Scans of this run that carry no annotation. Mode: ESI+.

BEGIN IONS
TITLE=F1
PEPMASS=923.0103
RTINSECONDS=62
923.0115 100
677.9767 79
789.9874 76
565.9633 32
321.9311 19
657.9622 18
453.9479 17
790.9902 15
678.9749 11
545.9556 10
433.9413 10
341.9348 8
431.9491 8
339.9419 8
342.9169 8
451.9539 8
563.9586 7
250.9151 7
454.9350 6
543.9604 6
808.0044 5
411.9351 5
566.9515 5
675.9716 5
256.9601 5
229.9256 4
149.9493 4
319.9391 4
END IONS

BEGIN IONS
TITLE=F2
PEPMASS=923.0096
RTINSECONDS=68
923.0132 100
789.9883 78
677.9766 74
565.9575 38
321.9332 26
453.9474 20
545.9520 17
790.9954 16
678.9688 15
563.9645 13
319.9333 12
433.9420 11
566.9434 11
657.9705 11
341.9341 10
675.9845 10
411.9408 9
454.9357 7
543.9618 7
655.9726 7
523.9531 7
451.9492 7
339.9351 6
431.9474 5
250.9136 5
320.9195 5
229.9198 5
236.9694 5
END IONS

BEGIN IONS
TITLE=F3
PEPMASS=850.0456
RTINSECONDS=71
807.9954 100
675.9688 13
809.0062 13
563.9619 8
655.9666 8
809.9981 7
694.0032 7
543.9647 7
805.5656 6
452.9329 6
173.9950 6
583.9714 4
END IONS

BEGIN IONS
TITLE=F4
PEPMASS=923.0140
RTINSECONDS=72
923.0120 100
789.9865 80
677.9759 62
565.9566 38
321.9289 24
453.9452 23
433.9395 19
678.9750 15
790.9878 13
545.9531 13
341.9317 13
657.9742 13
319.9335 9
339.9407 9
543.9550 9
563.9627 9
566.9543 8
250.9138 7
431.9461 7
655.9729 7
454.9336 7
299.9306 6
675.9713 6
451.9526 6
320.9146 6
342.9210 6
248.9205 5
247.9284 4
END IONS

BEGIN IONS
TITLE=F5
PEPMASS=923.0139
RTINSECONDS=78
923.0089 100
789.9849 97
677.9758 58
565.9575 40
321.9286 29
433.9399 19
341.9360 18
453.9458 17
790.9904 17
657.9632 16
678.9752 16
545.9528 14
543.9531 14
451.9456 13
319.9324 12
566.9517 8
342.9217 8
250.9130 8
675.9738 8
431.9489 7
299.9258 7
563.9625 7
454.9330 6
807.9894 6
339.9385 6
247.9332 5
317.9398 5
413.9379 4
END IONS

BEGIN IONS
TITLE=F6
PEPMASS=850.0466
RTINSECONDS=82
807.9977 100
808.9918 18
675.9726 17
359.9487 12
694.0000 9
561.9340 7
563.9729 7
635.9531 6
319.9451 6
695.9770 5
655.9769 5
543.9641 5
END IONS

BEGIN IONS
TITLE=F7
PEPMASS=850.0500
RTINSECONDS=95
807.9979 100
808.9967 31
675.9822 26
543.9503 16
676.9900 10
563.9664 9
436.9345 9
809.9935 9
624.7994 8
452.3215 8
500.9821 6
258.9606 5
655.9697 5
END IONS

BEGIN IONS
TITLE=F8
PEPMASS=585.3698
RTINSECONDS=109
585.3712 100
385.2665 40
284.1869 38
202.1089 22
402.2097 18
386.2702 9
467.3511 8
285.1914 6
403.2217 6
302.1967 5
324.2125 5
123.1195 4
382.8603 4
128.1060 3
521.4241 3
524.3218 3
485.3455 3
376.4637 3
426.3109 3
486.3464 3
203.1083 3
166.1523 2
525.2997 2
END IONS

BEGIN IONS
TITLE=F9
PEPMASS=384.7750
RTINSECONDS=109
384.7717 100
202.1091 98
284.1880 63
123.1153 36
302.1925 33
205.1304 30
128.1029 21
234.1836 21
324.2123 21
293.6897 20
285.1830 19
203.1101 16
228.1204 14
293.1803 14
307.9056 13
284.6856 13
293.3550 12
156.0673 11
183.1511 11
355.2505 11
328.8588 11
329.8903 11
125.1174 10
350.2262 10
193.1393 9
336.0579 8
184.1750 7
166.1594 7
END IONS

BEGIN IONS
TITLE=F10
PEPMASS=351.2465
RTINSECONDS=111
202.1081 100
193.1386 64
284.1843 36
302.1879 27
334.7208 27
345.2372 23
335.2281 20
324.2165 19
349.1833 19
145.0484 19
123.1179 18
285.1824 15
234.1801 13
206.1469 13
203.1077 11
227.1393 10
162.0808 7
286.1825 7
311.2075 7
128.1011 6
327.2278 6
228.1205 5
235.1775 5
325.2099 5
303.1920 4
END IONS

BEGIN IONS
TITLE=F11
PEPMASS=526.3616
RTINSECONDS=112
526.3572 100
375.7731 30
485.2896 13
385.2617 12
334.7263 10
376.2698 9
376.7757 8
202.1095 7
284.1874 6
375.1044 5
252.9277 5
302.1924 5
485.4441 5
166.1557 4
465.9745 4
435.2770 4
402.7955 4
360.3630 4
384.7835 4
285.1872 4
386.2899 3
437.0173 3
345.2332 3
184.1672 3
324.2079 3
END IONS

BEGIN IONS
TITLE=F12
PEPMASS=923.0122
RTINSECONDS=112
789.9833 100
923.0083 98
677.9725 69
565.9578 34
453.9474 18
321.9283 18
545.9479 18
790.9918 15
563.9645 15
678.9705 14
433.9353 14
319.9334 13
341.9348 11
657.9642 10
451.9519 10
566.9518 9
454.9317 9
411.9429 8
675.9748 8
431.9445 7
543.9545 7
299.9353 7
250.9144 7
339.9454 6
247.9305 5
655.9687 5
248.9154 5
769.9759 5
END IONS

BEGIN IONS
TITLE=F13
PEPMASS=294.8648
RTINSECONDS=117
202.1089 100
216.1234 54
145.0498 43
143.0940 42
123.1174 29
193.1400 23
159.0668 16
245.1484 12
250.1614 11
203.1139 11
284.1869 11
162.0730 10
217.1286 9
184.1629 9
128.1095 7
228.1269 6
156.1039 6
227.1445 5
285.1893 4
END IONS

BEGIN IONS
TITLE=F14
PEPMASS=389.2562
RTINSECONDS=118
205.1320 100
178.1176 36
202.1090 12
324.2148 12
334.7348 11
285.1787 10
384.7344 10
123.1150 9
318.2080 9
367.2525 9
341.2389 8
216.1242 8
206.0302 7
317.8712 7
291.9162 7
298.0882 7
326.1370 7
243.1421 6
143.0935 6
284.6864 6
370.9065 5
302.2098 5
206.1411 5
227.1369 5
184.1310 4
END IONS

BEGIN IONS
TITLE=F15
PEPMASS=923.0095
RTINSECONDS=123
789.9901 100
923.0144 98
677.9786 65
565.9628 44
321.9278 23
453.9472 22
433.9404 14
678.9703 13
790.9877 13
545.9593 10
341.9330 10
563.9648 9
566.9625 9
451.9491 8
431.9433 8
657.9695 8
250.9171 8
342.9238 8
319.9376 7
675.9884 7
454.9390 7
229.9244 6
247.9300 6
543.9608 6
299.9272 6
339.9382 5
320.9186 5
248.9162 5
END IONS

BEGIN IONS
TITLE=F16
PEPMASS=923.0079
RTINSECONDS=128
923.0103 100
789.9871 86
677.9766 65
565.9619 32
321.9281 31
545.9519 16
453.9507 13
433.9427 13
341.9318 12
678.9721 12
543.9585 11
657.9717 11
790.9944 10
319.9338 10
566.9575 9
431.9439 9
229.9197 8
454.9326 7
563.9661 7
675.9740 7
339.9432 6
451.9492 6
658.9733 6
250.9146 5
655.9722 4
299.9282 4
411.9440 4
342.9192 4
END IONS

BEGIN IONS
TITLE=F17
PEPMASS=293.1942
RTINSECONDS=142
248.1173 100
230.1050 82
212.0969 37
194.0846 28
257.1161 25
193.1235 21
239.1032 18
202.1261 13
156.1399 13
189.0909 11
145.0548 9
249.1205 9
207.0928 8
175.0644 7
167.0364 6
275.1224 6
171.0680 6
211.1253 6
234.1145 5
END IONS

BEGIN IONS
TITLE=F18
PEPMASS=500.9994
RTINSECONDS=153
261.1130 100
499.2870 96
319.2437 44
486.2533 37
202.1287 36
355.2339 34
468.2573 34
497.2610 32
397.7843 32
253.1514 31
327.0702 30
488.2825 29
326.2234 26
487.2377 24
498.2552 24
284.1872 22
247.0464 21
250.1654 21
412.2823 21
337.2548 20
460.2591 20
445.2532 19
END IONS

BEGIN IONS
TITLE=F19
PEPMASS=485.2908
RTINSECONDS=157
261.1064 100
412.2833 90
334.7314 47
422.9369 44
461.8087 43
337.2591 40
445.9473 40
303.1679 39
380.9809 39
387.8674 39
470.2826 39
290.9048 38
235.9096 37
378.3725 37
391.4158 37
462.9190 37
338.9716 36
414.2676 34
338.2538 31
483.2514 30
453.2804 27
END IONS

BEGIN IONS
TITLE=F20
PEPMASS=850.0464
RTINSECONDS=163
808.0008 100
809.0002 23
359.9422 13
543.9478 13
319.9276 10
563.9635 10
451.9614 10
807.7751 10
438.2265 9
678.0410 9
427.8798 8
675.9774 8
655.9686 7
682.9470 6
787.9979 6
411.9157 5
END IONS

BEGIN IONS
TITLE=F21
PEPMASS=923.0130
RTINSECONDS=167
923.0098 100
789.9901 82
677.9731 64
565.9571 52
657.9631 22
453.9465 21
790.9885 18
321.9326 17
433.9403 17
319.9337 16
678.9688 13
545.9514 13
342.9205 11
250.9093 11
566.9565 10
341.9313 9
299.9236 8
543.9588 7
655.9741 7
339.9438 7
247.9291 7
454.9314 6
451.9550 6
675.9799 6
320.9131 5
523.9535 5
769.9769 5
411.9406 5
END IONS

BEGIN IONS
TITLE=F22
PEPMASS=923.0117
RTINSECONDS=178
789.9888 100
923.0140 92
677.9786 64
565.9657 37
453.9450 27
321.9307 27
545.9542 17
678.9678 15
341.9303 15
319.9357 14
790.9919 14
657.9619 13
543.9621 13
339.9368 12
566.9456 12
433.9426 11
431.9464 11
451.9498 9
454.9426 9
563.9642 9
250.9138 9
299.9243 9
411.9361 8
342.9158 7
807.9904 7
413.9372 7
247.9314 7
675.9810 7
END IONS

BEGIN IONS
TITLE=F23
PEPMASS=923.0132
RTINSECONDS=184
789.9882 100
923.0120 90
677.9756 69
565.9595 41
433.9410 24
321.9301 20
453.9456 19
790.9939 14
319.9291 14
678.9691 14
657.9656 12
341.9346 12
545.9548 10
451.9570 10
431.9381 9
655.9731 9
566.9642 9
543.9560 9
563.9653 9
675.9824 8
769.9868 7
320.9198 7
339.9422 6
807.9901 6
454.9387 6
299.9214 5
411.9370 5
247.9326 5
END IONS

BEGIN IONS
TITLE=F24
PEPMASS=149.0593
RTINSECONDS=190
135.1031 100
134.0959 23
149.0600 19
120.0799 5
END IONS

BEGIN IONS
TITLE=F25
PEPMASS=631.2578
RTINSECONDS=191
335.1494 100
320.1819 70
353.1615 69
337.1028 61
631.2586 60
317.1458 45
336.1664 27
318.1515 24
354.1615 21
338.1069 16
357.1347 10
260.1673 9
354.0802 9
446.2213 9
249.1592 9
277.1654 9
621.2954 9
323.1244 9
519.1428 8
467.2074 8
261.1066 7
371.0733 7
540.2294 7
265.1508 7
595.8636 7
285.0675 6
332.1681 6
415.2648 6
END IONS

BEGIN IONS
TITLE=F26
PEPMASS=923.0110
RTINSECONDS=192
923.0107 100
789.9872 81
677.9763 61
565.9624 31
453.9529 19
790.9896 17
433.9357 17
321.9302 17
657.9695 15
678.9656 13
545.9608 13
339.9394 11
566.9562 10
341.9359 10
319.9361 10
769.9912 10
675.9794 9
323.1581 9
543.9603 8
655.9739 7
247.9332 7
454.9386 7
250.9133 7
299.9268 7
451.9510 7
807.9980 7
563.9695 6
229.9167 5
END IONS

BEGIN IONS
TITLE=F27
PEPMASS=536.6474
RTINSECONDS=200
536.6447 100
534.6402 19
534.9869 5
534.3419 4
533.3643 3
409.2616 2
497.9423 2
397.2266 2
450.8209 2
143.0829 2
312.7069 2
339.1989 2
266.1138 2
289.1728 2
373.1956 2
406.4781 2
337.1177 1
477.2621 1
442.5158 1
302.2135 1
365.1195 1
366.1496 1
534.8081 1
209.1289 1
285.1467 1
474.3234 1
395.1016 1
475.2053 1
END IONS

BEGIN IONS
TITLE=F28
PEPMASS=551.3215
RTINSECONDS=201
551.3225 100
549.3314 22
149.0595 12
366.1442 10
365.1361 8
376.2311 8
549.6392 7
350.1647 6
462.9884 6
548.3349 5
424.5122 5
548.6739 5
347.1058 5
545.4420 5
433.0259 5
421.0258 5
296.1475 5
377.1714 5
281.0849 4
319.1538 4
507.6045 4
293.2071 4
295.0887 4
513.3029 4
249.1057 3
523.2574 3
303.1605 3
415.2668 3
END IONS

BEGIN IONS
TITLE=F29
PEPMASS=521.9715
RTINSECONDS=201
521.9730 100
519.9712 29
520.2991 23
519.3041 11
506.9010 5
248.1467 5
268.1246 4
491.5901 4
504.6125 4
498.5968 4
474.9289 4
328.1648 4
338.1034 4
182.0583 4
424.4860 4
326.7718 4
349.1818 4
410.2783 4
460.2790 4
301.1772 3
317.1513 3
365.2024 3
405.1963 3
END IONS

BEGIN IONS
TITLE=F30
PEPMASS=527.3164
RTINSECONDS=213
527.3138 100
357.1847 20
381.2609 20
211.1290 16
315.1918 12
496.8177 11
504.7993 10
382.2572 9
465.3263 9
228.1321 9
274.1474 8
307.1871 8
308.1685 6
266.2067 6
441.3187 6
381.8925 5
496.3547 5
371.1963 5
419.1745 5
525.2908 5
359.2097 5
END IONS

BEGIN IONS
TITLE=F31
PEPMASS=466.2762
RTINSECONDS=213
463.3027 100
464.3065 38
419.1687 17
203.1401 14
407.2613 13
385.2744 12
420.1814 10
233.2246 10
437.1897 10
199.1712 8
337.2473 8
406.2542 8
312.1754 7
412.2881 7
193.1045 6
365.1523 6
379.2111 6
378.1837 5
END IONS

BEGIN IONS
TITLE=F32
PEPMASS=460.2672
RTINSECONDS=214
219.1709 100
352.0988 91
312.1775 77
167.0751 63
295.1602 60
349.1567 59
383.2109 56
457.3673 52
367.1810 49
346.2040 48
377.1827 48
331.1573 47
368.1871 44
415.1937 43
312.6849 37
400.2494 37
350.1559 34
436.1829 34
440.3977 34
220.1861 29
311.1455 29
458.2251 29
END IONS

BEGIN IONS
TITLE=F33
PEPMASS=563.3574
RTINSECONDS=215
563.3576 100
293.1719 18
560.3284 10
561.3548 6
294.1754 4
381.2256 3
260.1674 3
448.1964 3
519.3330 3
371.1844 3
379.2121 2
412.3326 2
449.1982 2
415.0164 2
417.1489 2
313.1119 2
315.2001 2
500.2844 2
502.3347 2
505.2841 2
383.2294 1
393.1499 1
501.3144 1
END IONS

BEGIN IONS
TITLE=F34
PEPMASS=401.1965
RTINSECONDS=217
401.1950 100
399.3108 63
248.9806 8
212.9875 7
398.2687 7
386.9769 5
END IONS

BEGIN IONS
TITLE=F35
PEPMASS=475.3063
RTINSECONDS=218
475.3056 100
293.1693 41
473.3410 30
205.1335 13
294.1836 8
415.2948 6
206.1315 4
417.1670 4
178.1262 4
351.8962 4
414.2729 4
165.1311 3
430.2972 3
418.2921 3
444.2914 2
355.2246 2
END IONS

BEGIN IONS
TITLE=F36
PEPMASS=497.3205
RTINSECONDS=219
497.3188 100
276.1610 7
494.2890 5
495.2966 5
392.2405 4
305.1663 3
379.2187 3
284.9560 3
418.8733 3
378.2283 2
471.2213 2
275.1422 2
326.2762 2
389.1996 2
291.6775 2
321.1199 2
451.2473 2
494.7931 2
495.8068 2
329.0961 2
258.1572 2
435.3557 2
217.1248 1
295.1625 1
END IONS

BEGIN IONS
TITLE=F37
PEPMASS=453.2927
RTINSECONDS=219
453.2932 100
450.2888 14
362.7285 6
450.7934 6
259.1327 6
133.0990 6
333.2795 6
413.2224 5
371.1538 5
405.3040 4
268.1684 4
451.1412 4
451.2777 4
369.1787 3
END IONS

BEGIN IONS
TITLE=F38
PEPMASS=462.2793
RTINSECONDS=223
462.2832 100
460.2677 50
402.2585 45
208.1368 30
348.1455 21
400.2509 20
350.1563 17
351.1540 16
287.1251 12
226.1435 12
403.2597 11
459.3075 10
288.1082 9
290.1394 9
401.2481 9
190.1095 9
162.1302 9
167.0121 8
203.1311 8
291.1401 8
266.1554 7
342.2395 7
349.1690 7
181.1268 6
225.1368 6
323.2245 6
391.2143 5
END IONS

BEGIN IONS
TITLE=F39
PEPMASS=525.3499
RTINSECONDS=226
525.3511 100
523.2569 23
341.2721 11
522.3534 11
294.1755 9
329.1606 9
479.2580 8
327.2067 8
385.9237 8
492.7768 8
522.6158 6
521.3627 6
509.6074 5
273.1089 5
509.3713 5
342.2910 5
367.1523 5
END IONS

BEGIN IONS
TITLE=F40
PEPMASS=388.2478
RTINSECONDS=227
388.2463 100
276.1221 24
328.2240 6
176.1065 5
167.1035 4
212.1323 4
194.1187 4
216.0981 4
277.1264 4
385.2997 3
166.1225 3
195.1252 1
149.0941 1
217.0997 1
386.3106 1
329.2283 1
148.1060 1
134.0912 1
END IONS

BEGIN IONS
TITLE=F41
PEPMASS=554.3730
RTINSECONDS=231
554.3689 100
551.3383 3
183.2118 2
302.2066 2
367.2330 2
409.2889 2
552.6899 2
385.2151 2
552.3633 1
491.3475 1
325.1812 1
368.1742 1
308.1448 1
309.1383 1
303.2084 1
209.0789 1
311.2543 1
386.1820 1
262.1506 1
312.0135 1
335.2349 1
447.3009 1
END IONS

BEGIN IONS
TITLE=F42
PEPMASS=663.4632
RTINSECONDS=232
663.4594 100
388.2466 18
302.2095 11
602.3570 9
212.1136 9
273.0366 9
383.2219 8
416.7706 6
386.2152 6
529.7694 6
416.2372 5
600.3760 5
311.2495 5
379.2274 5
385.2208 5
200.0624 5
350.0915 5
661.4885 5
316.1614 4
660.3894 4
433.1772 4
387.2612 4
430.2226 3
END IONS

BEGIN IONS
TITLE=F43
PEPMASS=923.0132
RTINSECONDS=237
789.9903 100
923.0110 86
677.9799 62
321.9263 38
565.9576 38
790.9902 25
453.9437 21
433.9408 19
545.9512 19
657.9673 14
341.9322 12
342.9176 12
563.9495 12
566.9498 11
451.9518 11
678.9775 11
319.9358 10
543.9587 9
250.9102 9
675.9738 9
770.0010 8
454.9390 8
339.9416 7
431.9336 7
340.9255 7
655.9623 6
656.9840 6
413.9315 6
END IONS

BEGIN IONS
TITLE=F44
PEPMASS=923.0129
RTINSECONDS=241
923.0139 100
789.9899 89
677.9777 57
565.9603 30
341.9358 23
790.9913 15
321.9296 15
545.9553 15
678.9623 15
454.9321 14
433.9420 13
453.9489 13
657.9719 9
319.9355 9
566.9623 8
563.9640 7
340.9239 7
451.9527 6
413.9329 6
342.9234 6
431.9490 6
675.9818 5
543.9601 5
339.9392 5
411.9403 5
808.0049 5
434.9330 4
791.9921 4
END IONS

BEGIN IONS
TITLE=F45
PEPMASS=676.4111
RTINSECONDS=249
676.4133 100
674.3843 99
525.1948 32
616.3713 31
619.3473 29
614.3760 23
440.2716 19
582.2713 18
673.4446 17
621.3341 17
581.2509 16
615.3671 16
620.4129 16
333.2151 15
360.2400 15
643.4283 14
306.1543 14
637.3003 13
295.1887 13
421.2626 13
311.1232 11
593.4220 11
END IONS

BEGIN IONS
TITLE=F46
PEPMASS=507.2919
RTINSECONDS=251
507.2944 100
504.3284 91
505.3296 45
197.0824 29
447.2723 27
335.1439 18
179.0715 13
395.1652 13
448.2796 12
392.2094 11
253.1450 11
151.0767 10
393.2024 8
239.0939 7
236.1301 6
444.3146 5
449.2845 5
388.2491 4
END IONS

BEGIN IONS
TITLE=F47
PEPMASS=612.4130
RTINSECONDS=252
612.4151 100
212.1195 4
472.2640 2
419.2086 2
610.3074 1
421.2560 1
549.3455 1
609.3466 1
587.4094 1
331.1533 1
217.1193 1
335.1907 1
609.5895 1
504.2871 1
340.1995 1
348.2026 1
375.2293 1
593.3664 1
END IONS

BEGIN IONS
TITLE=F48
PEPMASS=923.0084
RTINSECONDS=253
789.9901 100
923.0096 99
677.9769 58
565.9655 32
321.9329 22
433.9386 18
790.9971 16
453.9529 15
339.9358 14
545.9564 13
657.9698 12
678.9700 11
247.9315 11
451.9478 10
319.9330 9
563.9624 9
675.9894 8
431.9461 8
299.9324 7
413.9314 7
566.9501 7
807.9983 7
454.9357 6
348.9776 6
268.9182 5
421.2552 5
543.9574 5
341.9414 5
END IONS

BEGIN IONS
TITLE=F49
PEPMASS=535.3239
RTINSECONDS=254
535.3226 100
423.1940 30
136.1090 14
424.2056 13
422.2107 12
365.1957 10
461.2537 8
532.8423 7
479.2763 7
425.2159 7
405.1804 6
462.2612 5
533.3376 5
374.2249 5
421.2527 5
147.1139 4
287.0258 4
532.3588 3
334.2032 3
END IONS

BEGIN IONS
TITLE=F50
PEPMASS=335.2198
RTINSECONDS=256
335.2202 100
224.1295 19
223.0867 10
168.0325 10
237.1840 6
236.2032 6
225.0699 4
195.0846 3
END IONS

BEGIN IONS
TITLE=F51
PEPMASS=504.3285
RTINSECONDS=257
504.3280 100
444.3098 26
502.3147 13
332.1820 13
392.2046 11
445.3119 9
236.1315 5
388.2464 5
442.2916 5
390.1939 4
190.1228 4
254.1421 3
330.1648 3
333.1898 3
305.1754 2
501.3717 2
448.2759 2
446.3059 2
218.1220 2
252.1223 2
393.2124 2
163.1107 2
208.1355 2
447.2719 1
219.1243 1
391.1840 1
216.1140 1
247.0965 1
END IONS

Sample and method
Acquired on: micrOTOF-Q II
Run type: blank
Project: Tomato Plant 3D Swabs with controls
Keywords: plants, microbiome, soil
